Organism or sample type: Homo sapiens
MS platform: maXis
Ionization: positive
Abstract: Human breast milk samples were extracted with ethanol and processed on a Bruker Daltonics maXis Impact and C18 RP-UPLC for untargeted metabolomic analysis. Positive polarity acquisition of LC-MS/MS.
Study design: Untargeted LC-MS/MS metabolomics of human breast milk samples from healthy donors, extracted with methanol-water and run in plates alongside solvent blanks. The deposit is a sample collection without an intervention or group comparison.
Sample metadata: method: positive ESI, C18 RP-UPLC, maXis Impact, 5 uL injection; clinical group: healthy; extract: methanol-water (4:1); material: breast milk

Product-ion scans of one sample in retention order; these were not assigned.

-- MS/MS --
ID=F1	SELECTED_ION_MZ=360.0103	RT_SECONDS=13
mass,Intensity
158.997,25.2
182.033,67.5
191.038,100.0
200.044,29.5
201.008,19.5
219.015,18.3
261.027,66.5
272.064,42.3
279.039,61.8
321.050,25.9

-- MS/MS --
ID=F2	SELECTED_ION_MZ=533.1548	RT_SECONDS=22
mass,Intensity
182.033,21.3
191.038,37.8
200.044,27.9
263.059,26.3
272.065,51.2
279.039,12.9
281.068,27.1
321.048,16.2
353.091,46.5
362.097,100.0

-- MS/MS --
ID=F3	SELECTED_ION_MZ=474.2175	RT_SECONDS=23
mass,Intensity
85.029,4.5
86.097,20.6
91.038,3.8
127.039,4.2
132.065,4.4
132.101,100.0
133.059,7.6
133.105,6.2
145.050,11.2
163.062,4.8

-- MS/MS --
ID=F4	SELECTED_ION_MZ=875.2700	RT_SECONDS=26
mass,Intensity
353.091,5.4
362.097,100.0
363.100,7.5
364.093,2.2
533.155,12.1
533.655,5.3
534.158,2.4

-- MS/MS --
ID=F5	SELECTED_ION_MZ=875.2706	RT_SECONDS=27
mass,Intensity
353.094,5.3
362.097,100.0
363.100,6.5
364.092,2.8
533.155,12.0
533.656,4.9

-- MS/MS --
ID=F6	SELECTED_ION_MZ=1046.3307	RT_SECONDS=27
mass,Intensity
163.059,3.4
325.115,5.3
343.123,3.9
362.097,100.0
363.101,10.0
365.104,11.3
533.155,36.4
533.656,14.6
534.156,4.0
534.663,2.7

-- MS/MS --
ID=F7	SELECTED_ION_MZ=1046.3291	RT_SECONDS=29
mass,Intensity
163.059,5.1
325.114,3.6
343.122,4.5
362.096,100.0
363.099,10.0
365.103,10.3
533.155,42.1
533.655,18.1
534.157,7.6

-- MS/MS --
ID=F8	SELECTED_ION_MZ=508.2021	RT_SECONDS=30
mass,Intensity
103.054,4.5
120.080,100.0
121.083,8.6
131.049,3.4
145.049,3.3
149.059,8.6
166.086,64.2
167.091,3.5
264.073,4.1
365.105,8.9

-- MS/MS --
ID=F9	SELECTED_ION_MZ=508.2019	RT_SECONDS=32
mass,Intensity
120.080,100.0
121.083,11.1
131.049,3.2
145.046,4.9
163.062,6.1
166.085,85.6
167.088,6.8
191.040,4.9
204.085,3.3
365.108,20.6

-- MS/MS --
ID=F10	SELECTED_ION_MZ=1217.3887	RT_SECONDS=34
mass,Intensity
325.113,8.3
343.122,6.3
362.097,100.0
363.103,8.4
365.107,8.6
533.152,82.1
533.658,32.5
534.157,14.7
704.209,10.5
704.706,7.4

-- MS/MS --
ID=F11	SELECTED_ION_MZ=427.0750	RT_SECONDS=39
mass,Intensity
143.002,13.5
159.000,11.9
170.996,19.5
189.009,15.9
201.007,17.1
213.008,16.2
237.029,34.3
261.029,91.5
279.040,100.0
297.053,15.4

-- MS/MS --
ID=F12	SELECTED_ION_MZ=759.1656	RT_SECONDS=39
mass,Intensity
261.027,20.4
279.040,40.8
321.052,51.6
417.046,43.7
435.057,53.3
437.050,12.5
483.103,100.0
484.109,18.8
603.144,47.4
604.153,18.2

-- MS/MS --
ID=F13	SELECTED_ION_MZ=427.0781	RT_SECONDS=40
mass,Intensity
170.995,13.4
179.022,15.1
195.016,21.1
207.018,11.6
219.017,12.3
237.029,23.1
239.028,10.2
261.027,77.8
279.039,100.0
280.042,11.1

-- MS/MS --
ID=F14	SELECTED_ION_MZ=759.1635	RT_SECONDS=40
mass,Intensity
261.025,23.2
279.037,72.0
321.048,100.0
365.113,10.9
417.050,26.6
435.061,52.6
436.071,12.2
483.102,97.6
484.101,13.0
603.139,44.6

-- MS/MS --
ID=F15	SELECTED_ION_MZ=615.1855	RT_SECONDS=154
mass,Intensity
301.071,15.4
302.082,3.5
337.104,100.0
338.107,11.0
339.107,3.9
439.014,2.0

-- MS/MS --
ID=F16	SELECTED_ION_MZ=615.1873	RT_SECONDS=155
mass,Intensity
301.073,17.0
302.070,2.4
337.103,100.0
337.159,3.8
338.108,15.6
339.110,5.7
390.036,2.1
428.486,2.4

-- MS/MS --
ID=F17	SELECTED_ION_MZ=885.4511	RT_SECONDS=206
mass,Intensity
175.119,15.0
226.122,13.2
272.171,100.0
273.174,27.7
414.246,6.1
612.375,8.8
658.650,6.4
668.372,6.2
801.378,6.4
851.892,7.0

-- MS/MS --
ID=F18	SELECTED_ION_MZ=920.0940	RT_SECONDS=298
mass,Intensity
110.072,17.2
129.103,16.8
169.131,17.7
183.149,45.4
211.142,39.1
226.118,100.0
323.172,38.6
327.167,18.1
354.173,28.8
507.223,14.4

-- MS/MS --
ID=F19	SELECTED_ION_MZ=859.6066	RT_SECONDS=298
mass,Intensity
129.104,22.3
183.148,42.6
197.125,24.5
211.145,25.6
226.119,100.0
252.109,32.1
323.171,42.3
354.176,38.4
448.228,22.1
511.295,23.5

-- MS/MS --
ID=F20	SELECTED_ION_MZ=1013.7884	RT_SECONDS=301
mass,Intensity
198.126,23.2
211.146,23.9
226.117,100.0
252.112,19.1
323.171,25.7
327.170,20.4
354.175,20.0
436.254,40.6
507.233,22.7
624.368,23.2

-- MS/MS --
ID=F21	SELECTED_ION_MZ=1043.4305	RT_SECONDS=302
mass,Intensity
110.070,24.7
183.151,30.7
198.125,21.2
211.143,21.5
217.136,16.9
226.119,100.0
309.158,19.7
323.172,25.2
436.251,19.3
453.238,18.5

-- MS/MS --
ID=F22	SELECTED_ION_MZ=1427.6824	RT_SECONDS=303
mass,Intensity
211.147,27.3
226.118,100.0
309.154,23.7
327.169,32.8
436.254,76.8
437.257,22.3
511.281,30.8
624.374,32.6
625.377,38.3
1194.165,33.2

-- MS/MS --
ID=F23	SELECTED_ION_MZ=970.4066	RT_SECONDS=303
mass,Intensity
115.088,20.1
183.149,50.5
198.125,29.5
211.144,31.4
226.118,100.0
325.195,24.1
354.180,23.7
436.247,20.8
440.255,19.3
624.372,24.5

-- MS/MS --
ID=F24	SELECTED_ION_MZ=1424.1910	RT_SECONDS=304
mass,Intensity
183.149,28.2
226.118,100.0
227.118,34.0
323.173,34.9
327.169,48.3
339.200,33.2
436.256,74.0
437.257,32.5
511.281,40.9
624.368,67.4

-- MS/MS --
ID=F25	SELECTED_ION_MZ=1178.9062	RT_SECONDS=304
mass,Intensity
183.148,18.3
211.142,17.4
226.118,100.0
227.120,20.9
323.172,37.1
341.179,75.1
436.256,35.9
437.257,17.8
624.371,28.3
1059.619,17.2

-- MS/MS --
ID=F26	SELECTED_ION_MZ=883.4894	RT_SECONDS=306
mass,Intensity
136.079,25.0
183.148,31.5
198.125,20.5
204.081,13.6
211.143,52.2
226.118,100.0
268.163,15.9
323.173,25.3
598.310,13.3
624.369,32.3

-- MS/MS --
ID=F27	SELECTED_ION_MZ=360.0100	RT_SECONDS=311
mass,Intensity
105.038,7.8
163.077,11.7
183.071,10.7
201.077,17.0
219.087,14.6
237.100,100.0
247.929,8.3
255.111,13.8
262.886,9.0
357.256,7.9

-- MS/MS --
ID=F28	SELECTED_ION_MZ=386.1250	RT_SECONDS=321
mass,Intensity
109.039,7.6
147.078,7.6
197.049,8.6
215.089,17.6
229.108,100.0
230.115,50.8
231.121,38.2
293.072,8.6
340.134,7.5
386.129,27.4

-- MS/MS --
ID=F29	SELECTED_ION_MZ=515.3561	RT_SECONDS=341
mass,Intensity
191.056,4.5
211.098,10.2
229.122,4.9
253.051,4.2
253.966,4.9
262.923,4.8
265.129,12.2
269.170,100.0
303.149,5.8
319.988,5.0

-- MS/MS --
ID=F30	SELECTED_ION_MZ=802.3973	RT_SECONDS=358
mass,Intensity
122.058,16.3
188.088,11.2
220.035,15.5
294.071,18.2
337.273,100.0
338.273,19.0
538.295,40.9
556.301,94.4
557.306,16.3
586.332,11.7

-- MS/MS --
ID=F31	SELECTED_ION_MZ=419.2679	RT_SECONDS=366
mass,Intensity
211.099,9.2
229.111,14.4
230.115,2.4
247.121,67.7
248.123,6.2
265.132,100.0
266.136,11.3
283.141,12.1
401.250,2.4
419.266,3.9

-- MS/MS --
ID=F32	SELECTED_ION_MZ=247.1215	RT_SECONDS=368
mass,Intensity
127.067,13.2
128.060,23.4
129.028,17.3
165.010,14.3
193.108,12.3
203.023,15.0
211.097,73.5
229.111,30.7
245.098,21.9
247.123,100.0

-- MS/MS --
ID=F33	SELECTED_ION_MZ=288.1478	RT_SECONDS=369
mass,Intensity
98.990,5.6
108.958,5.0
211.097,8.1
229.110,19.3
247.120,25.4
249.142,4.1
251.085,4.3
265.131,100.0
266.135,10.9
283.144,16.0

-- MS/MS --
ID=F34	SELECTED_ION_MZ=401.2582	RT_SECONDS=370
mass,Intensity
195.122,6.7
211.103,9.5
215.025,5.4
229.107,17.3
247.121,77.3
248.120,9.5
249.154,5.4
265.134,100.0
266.137,7.6
283.145,10.7

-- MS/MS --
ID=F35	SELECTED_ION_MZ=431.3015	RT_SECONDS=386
mass,Intensity
131.001,29.1
149.011,35.2
167.022,58.1
203.110,44.3
223.049,100.0
275.152,74.6
293.162,35.2
294.196,25.1
331.177,59.9
349.189,70.8

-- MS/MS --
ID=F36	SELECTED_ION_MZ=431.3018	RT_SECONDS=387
mass,Intensity
131.001,30.2
149.011,45.9
167.023,65.5
203.110,46.3
223.049,100.0
275.152,88.8
293.163,42.0
294.195,29.7
331.178,61.6
349.190,78.1

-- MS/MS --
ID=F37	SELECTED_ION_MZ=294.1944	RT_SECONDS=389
mass,Intensity
131.001,21.5
149.011,36.9
167.021,23.8
201.184,7.6
223.050,24.8
239.131,24.0
257.141,40.5
257.211,9.5
275.152,100.0
276.155,22.4

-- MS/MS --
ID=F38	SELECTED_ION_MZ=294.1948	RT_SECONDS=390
mass,Intensity
112.990,7.2
131.000,32.5
149.011,33.8
167.020,51.0
185.031,8.7
223.049,29.9
239.132,33.1
257.146,24.5
275.152,100.0
276.160,8.3

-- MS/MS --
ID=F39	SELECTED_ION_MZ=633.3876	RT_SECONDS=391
mass,Intensity
239.129,14.5
257.141,21.9
275.153,100.0
293.163,36.5
313.168,11.4
331.179,41.5
349.188,16.3
359.173,50.2
360.182,10.0
377.184,47.6

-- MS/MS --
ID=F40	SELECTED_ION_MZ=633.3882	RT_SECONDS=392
mass,Intensity
239.132,8.4
257.144,25.4
275.153,100.0
276.157,13.6
293.163,52.3
313.171,23.6
331.178,31.9
349.187,12.7
359.175,46.7
377.182,31.2

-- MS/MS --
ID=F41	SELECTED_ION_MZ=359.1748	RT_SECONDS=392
mass,Intensity
155.033,7.1
192.026,6.5
239.129,15.3
257.145,19.9
275.152,100.0
276.153,13.1
293.163,59.9
294.171,12.5
311.180,6.7
357.125,5.3

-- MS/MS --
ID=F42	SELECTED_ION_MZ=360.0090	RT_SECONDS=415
mass,Intensity
145.047,5.7
163.073,8.2
239.127,8.3
257.143,21.5
275.154,100.0
276.156,10.4
277.162,9.3
293.161,16.6
317.173,5.8
318.181,8.1

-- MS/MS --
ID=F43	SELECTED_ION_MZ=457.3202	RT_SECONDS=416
mass,Intensity
239.132,10.3
257.143,19.0
258.145,2.6
275.153,100.0
276.157,12.9
277.186,5.1
293.163,41.6
294.167,5.7
311.174,5.5

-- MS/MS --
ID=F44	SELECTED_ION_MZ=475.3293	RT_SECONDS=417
mass,Intensity
239.132,12.0
257.142,23.6
258.142,2.4
275.153,100.0
276.157,12.2
293.163,43.1
294.166,4.6
311.175,8.1

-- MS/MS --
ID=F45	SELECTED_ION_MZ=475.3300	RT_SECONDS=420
mass,Intensity
239.133,14.4
240.133,4.0
257.142,21.5
258.148,3.8
275.153,100.0
276.157,14.9
293.164,42.4
294.172,3.6
295.165,3.4
311.169,3.9

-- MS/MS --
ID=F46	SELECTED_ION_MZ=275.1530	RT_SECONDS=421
mass,Intensity
127.004,1.6
133.014,3.5
159.035,1.7
165.003,2.1
239.131,20.0
240.139,3.7
257.142,20.6
258.152,5.9
259.181,2.1
275.153,100.0

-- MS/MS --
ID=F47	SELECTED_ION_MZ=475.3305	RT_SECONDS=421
mass,Intensity
239.132,14.9
257.143,20.4
258.144,3.6
275.153,100.0
276.157,12.1
277.157,5.0
277.187,2.4
293.163,54.2
294.169,3.9
311.173,6.6

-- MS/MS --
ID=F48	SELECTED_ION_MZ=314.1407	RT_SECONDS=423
mass,Intensity
105.034,12.4
149.061,10.4
239.135,18.7
251.077,5.6
257.146,23.6
258.150,6.4
275.153,100.0
276.154,19.3
293.165,39.8
309.136,6.1

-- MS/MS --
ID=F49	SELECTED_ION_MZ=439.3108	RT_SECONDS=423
mass,Intensity
201.184,3.9
239.131,19.4
257.145,15.7
258.144,3.1
273.145,2.7
275.153,100.0
276.157,19.7
293.163,50.7
294.167,5.5
311.178,4.6

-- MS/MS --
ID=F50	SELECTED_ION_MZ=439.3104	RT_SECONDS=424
mass,Intensity
95.087,4.0
223.098,3.6
239.127,4.5
257.140,21.1
275.153,100.0
276.155,19.7
293.164,63.7
311.179,5.2
312.174,4.9
419.176,4.2

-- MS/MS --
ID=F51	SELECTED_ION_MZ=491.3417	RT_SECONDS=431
mass,Intensity
259.125,2.6
265.148,14.7
266.155,2.5
283.160,45.2
284.161,7.9
301.113,2.8
301.169,100.0
302.172,19.2

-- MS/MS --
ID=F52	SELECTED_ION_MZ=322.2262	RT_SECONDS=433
mass,Intensity
131.000,25.0
149.012,29.2
167.023,46.7
211.207,16.0
223.050,20.1
267.165,12.3
285.173,35.6
285.240,10.9
303.183,100.0
304.188,18.7

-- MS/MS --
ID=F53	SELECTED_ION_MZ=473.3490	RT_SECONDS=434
mass,Intensity
167.022,26.2
217.128,30.1
223.050,64.4
267.166,14.8
285.176,27.3
303.183,100.0
321.196,24.3
322.224,43.6
359.211,29.2
377.222,34.9

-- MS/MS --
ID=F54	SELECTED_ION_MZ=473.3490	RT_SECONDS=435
mass,Intensity
131.003,28.1
149.011,28.4
167.022,27.8
217.127,35.9
223.049,60.8
285.173,28.1
303.184,100.0
322.228,44.5
359.211,52.1
377.220,45.5

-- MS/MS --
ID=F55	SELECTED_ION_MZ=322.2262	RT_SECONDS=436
mass,Intensity
130.999,9.7
149.011,15.4
167.023,30.9
223.049,16.1
267.163,13.3
285.173,30.3
286.251,6.5
301.170,8.2
303.185,100.0
304.185,15.6

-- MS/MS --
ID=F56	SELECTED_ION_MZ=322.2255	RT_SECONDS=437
mass,Intensity
112.026,10.7
131.002,21.3
149.013,30.4
167.022,30.2
223.043,15.3
267.163,22.7
285.176,32.7
301.171,21.4
303.184,100.0
304.187,14.2

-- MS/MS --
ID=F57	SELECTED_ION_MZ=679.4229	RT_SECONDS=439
mass,Intensity
285.177,29.3
303.183,100.0
304.183,14.1
321.195,25.3
341.197,25.9
359.211,49.0
375.249,31.4
377.222,16.4
551.398,13.7
569.406,22.1

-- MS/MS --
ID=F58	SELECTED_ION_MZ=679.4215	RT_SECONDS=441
mass,Intensity
184.075,13.9
285.173,27.1
303.184,100.0
321.195,33.7
333.176,22.6
341.201,15.8
359.210,53.1
360.215,12.3
375.246,27.8
569.409,23.8

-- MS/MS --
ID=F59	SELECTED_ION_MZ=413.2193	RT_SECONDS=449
mass,Intensity
293.179,22.0
293.338,6.3
311.189,100.0
312.192,17.0
313.202,6.3
319.198,7.6
329.202,74.4
330.203,11.2
331.196,7.7
338.209,10.3

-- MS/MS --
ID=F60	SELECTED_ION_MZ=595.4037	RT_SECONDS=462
mass,Intensity
301.203,2.3
317.179,69.6
318.183,18.4
335.189,100.0
336.192,24.9
337.200,2.6
353.202,4.4

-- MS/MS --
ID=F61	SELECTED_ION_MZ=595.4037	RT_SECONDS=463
mass,Intensity
301.202,3.2
317.179,84.2
318.182,16.1
319.189,2.1
335.189,100.0
336.193,18.7
337.197,2.7
353.197,2.2

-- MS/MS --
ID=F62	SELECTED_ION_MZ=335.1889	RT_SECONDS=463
mass,Intensity
131.002,23.4
140.984,18.1
166.998,17.8
177.020,18.6
185.010,25.5
203.030,13.8
317.179,81.8
318.177,13.1
331.136,14.4
335.190,100.0

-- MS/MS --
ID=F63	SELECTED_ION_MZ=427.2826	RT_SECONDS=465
mass,Intensity
107.047,7.8
199.069,7.6
201.007,8.7
318.179,11.6
319.195,8.1
335.186,8.8
337.204,22.0
365.115,8.3
367.116,8.7
427.284,100.0

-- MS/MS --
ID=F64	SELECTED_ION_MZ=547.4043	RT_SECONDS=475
mass,Intensity
293.178,24.8
294.180,7.9
311.189,82.8
312.192,16.4
329.200,100.0
330.202,22.0
331.213,2.4
545.382,2.1

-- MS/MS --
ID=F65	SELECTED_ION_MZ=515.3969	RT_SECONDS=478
mass,Intensity
223.047,93.3
231.143,100.0
295.194,35.6
313.205,75.0
313.276,24.1
331.216,92.8
350.258,82.3
350.758,52.7
387.244,66.8
405.258,39.5

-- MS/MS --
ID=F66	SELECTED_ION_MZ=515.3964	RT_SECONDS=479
mass,Intensity
130.999,22.0
167.023,25.0
223.050,92.5
231.143,50.3
313.202,37.7
331.216,100.0
350.255,86.0
350.759,22.7
387.244,55.3
405.253,49.0

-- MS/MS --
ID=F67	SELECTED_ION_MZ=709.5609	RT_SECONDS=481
mass,Intensity
353.267,100.0
354.271,14.0
363.263,2.3
376.274,2.1
379.282,74.2
380.286,14.0
381.287,2.8

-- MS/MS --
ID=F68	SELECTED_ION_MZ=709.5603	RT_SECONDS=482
mass,Intensity
343.193,3.1
353.267,100.0
354.270,20.7
355.271,3.1
379.283,83.2
380.288,19.1
381.288,4.6

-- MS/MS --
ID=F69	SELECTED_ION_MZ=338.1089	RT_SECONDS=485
mass,Intensity
131.002,56.4
140.986,63.3
157.018,67.4
170.995,46.3
174.991,100.0
185.012,49.6
189.006,98.3
190.998,62.7
203.021,51.7
319.196,80.1

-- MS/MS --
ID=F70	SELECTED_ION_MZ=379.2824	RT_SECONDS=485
mass,Intensity
170.996,8.3
174.995,13.2
189.011,8.7
199.008,9.7
205.028,7.5
225.039,10.5
337.203,14.8
338.208,10.7
352.159,7.9
379.282,100.0

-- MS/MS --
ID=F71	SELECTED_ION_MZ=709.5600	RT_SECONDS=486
mass,Intensity
353.267,40.5
354.270,7.5
379.282,100.0
380.287,24.9
381.289,2.5

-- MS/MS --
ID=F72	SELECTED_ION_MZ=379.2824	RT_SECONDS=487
mass,Intensity
108.093,6.5
171.000,9.5
183.051,5.6
189.010,7.3
199.028,10.0
337.197,6.5
338.158,9.0
339.214,9.3
340.230,7.0
379.283,100.0

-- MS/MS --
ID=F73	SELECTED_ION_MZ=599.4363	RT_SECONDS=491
mass,Intensity
242.055,2.7
319.196,26.4
320.193,2.8
321.238,3.1
323.227,2.4
337.206,100.0
338.210,22.5
339.224,3.1
355.216,22.6
356.221,4.1

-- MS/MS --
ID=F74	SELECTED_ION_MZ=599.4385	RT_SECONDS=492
mass,Intensity
199.841,5.6
319.195,40.2
320.203,7.7
321.230,10.7
337.207,100.0
338.207,14.7
339.204,5.2
355.219,26.1
356.222,9.4
382.214,5.1

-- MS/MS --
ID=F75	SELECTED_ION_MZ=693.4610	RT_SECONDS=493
mass,Intensity
185.011,16.1
203.020,16.5
211.030,15.6
239.060,22.1
253.070,19.1
335.165,15.1
337.107,41.2
337.167,100.0
339.164,33.8
355.193,27.3

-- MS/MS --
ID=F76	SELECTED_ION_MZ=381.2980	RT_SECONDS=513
mass,Intensity
131.000,39.1
142.999,52.3
153.022,35.2
170.995,43.2
174.990,100.0
185.012,65.8
189.006,86.7
191.000,38.0
199.025,41.4
203.021,61.9

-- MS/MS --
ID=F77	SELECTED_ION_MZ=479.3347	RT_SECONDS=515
mass,Intensity
153.992,30.4
189.007,8.4
195.098,14.0
196.006,9.7
227.886,7.7
251.113,8.1
284.960,7.7
285.245,9.8
308.113,7.6
479.334,100.0

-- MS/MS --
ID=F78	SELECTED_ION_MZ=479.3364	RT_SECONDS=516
mass,Intensity
125.954,7.3
155.979,9.7
177.024,12.8
183.052,8.4
195.096,9.0
211.207,9.5
215.987,7.7
275.096,7.8
285.242,23.5
479.335,100.0

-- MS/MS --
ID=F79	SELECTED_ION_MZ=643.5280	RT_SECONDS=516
mass,Intensity
175.114,4.2
184.076,10.3
305.245,4.7
339.283,5.2
341.207,4.8
351.815,4.0
361.280,4.8
641.433,19.3
641.927,10.5
643.529,100.0

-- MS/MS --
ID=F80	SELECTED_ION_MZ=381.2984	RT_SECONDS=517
mass,Intensity
131.002,26.8
156.979,35.7
167.037,26.6
170.995,67.7
174.990,58.1
185.011,67.6
189.005,100.0
199.026,28.7
203.021,48.9
381.299,62.4

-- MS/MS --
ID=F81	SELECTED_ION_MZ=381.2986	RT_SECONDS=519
mass,Intensity
131.000,47.4
149.011,26.2
157.015,35.4
170.994,45.6
174.989,70.9
185.012,73.9
189.005,100.0
191.001,39.1
199.028,53.8
203.020,56.3

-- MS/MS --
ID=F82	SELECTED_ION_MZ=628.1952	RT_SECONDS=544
mass,Intensity
223.064,63.4
225.044,50.0
281.051,20.9
285.012,69.1
299.064,57.0
355.071,100.0
356.073,25.5
357.069,20.6
359.029,22.1
371.099,18.4

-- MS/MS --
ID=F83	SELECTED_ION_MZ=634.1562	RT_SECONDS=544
mass,Intensity
223.064,21.3
225.055,12.6
264.275,25.2
283.258,15.7
302.056,21.4
355.077,23.2
357.066,32.0
358.064,20.2
506.358,13.9
634.150,100.0

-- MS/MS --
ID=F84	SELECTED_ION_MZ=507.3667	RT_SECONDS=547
mass,Intensity
135.973,7.2
140.990,8.9
157.010,10.6
195.099,18.6
244.132,6.0
313.271,7.5
365.105,23.2
484.673,6.1
505.340,9.7
507.365,100.0

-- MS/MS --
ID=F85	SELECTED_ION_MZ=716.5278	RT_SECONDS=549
mass,Intensity
115.077,8.1
184.071,9.1
239.234,7.2
263.238,6.9
282.278,8.7
313.264,7.6
575.503,100.0
576.507,37.9
577.517,24.3
578.532,14.3

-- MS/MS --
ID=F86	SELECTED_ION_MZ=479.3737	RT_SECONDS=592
mass,Intensity
109.099,42.4
117.956,37.5
121.108,33.0
228.231,68.6
253.047,54.1
257.218,42.1
284.297,68.9
293.161,35.0
394.196,39.5
479.371,100.0

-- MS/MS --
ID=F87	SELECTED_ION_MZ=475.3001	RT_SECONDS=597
mass,Intensity
139.035,8.0
251.048,100.0
252.051,19.2
257.214,7.5
307.109,69.5
307.143,19.6
308.116,19.3
363.175,61.0
364.173,23.7
381.185,11.2

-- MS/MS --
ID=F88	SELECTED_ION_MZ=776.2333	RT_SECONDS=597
mass,Intensity
223.064,31.5
281.052,15.6
299.062,60.4
341.019,17.2
355.073,100.0
356.072,48.7
359.031,49.0
360.029,16.5
371.100,44.9
429.090,23.7

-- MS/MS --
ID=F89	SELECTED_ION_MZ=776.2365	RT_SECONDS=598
mass,Intensity
167.058,20.1
223.066,30.9
285.011,26.3
299.064,55.2
355.072,100.0
356.073,32.3
357.070,28.1
359.030,50.9
371.102,28.8
429.086,27.1

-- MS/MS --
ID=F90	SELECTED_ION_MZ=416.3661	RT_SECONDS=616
mass,Intensity
150.069,14.8
151.075,100.0
152.079,12.3
163.076,4.9
164.082,6.2
177.090,6.6
191.108,20.0
205.128,4.6
206.126,4.7
416.364,22.6

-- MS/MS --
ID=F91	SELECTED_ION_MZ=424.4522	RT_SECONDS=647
mass,Intensity
134.984,3.3
200.202,11.3
201.206,5.1
231.974,3.3
242.285,3.5
251.050,3.3
256.269,5.3
383.986,3.4
407.390,4.0
424.454,100.0

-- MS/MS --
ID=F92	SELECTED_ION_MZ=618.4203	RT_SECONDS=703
mass,Intensity
110.104,39.5
124.084,23.5
225.108,23.8
247.209,32.3
248.205,23.5
283.271,23.8
413.980,23.8
478.002,43.1
540.005,100.0
558.010,40.3

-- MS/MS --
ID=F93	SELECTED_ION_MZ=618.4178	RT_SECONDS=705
mass,Intensity
121.062,62.7
163.116,47.6
235.132,49.0
247.210,100.0
253.141,44.6
291.230,47.6
353.176,45.1
393.965,45.6
476.000,47.1
558.015,87.3
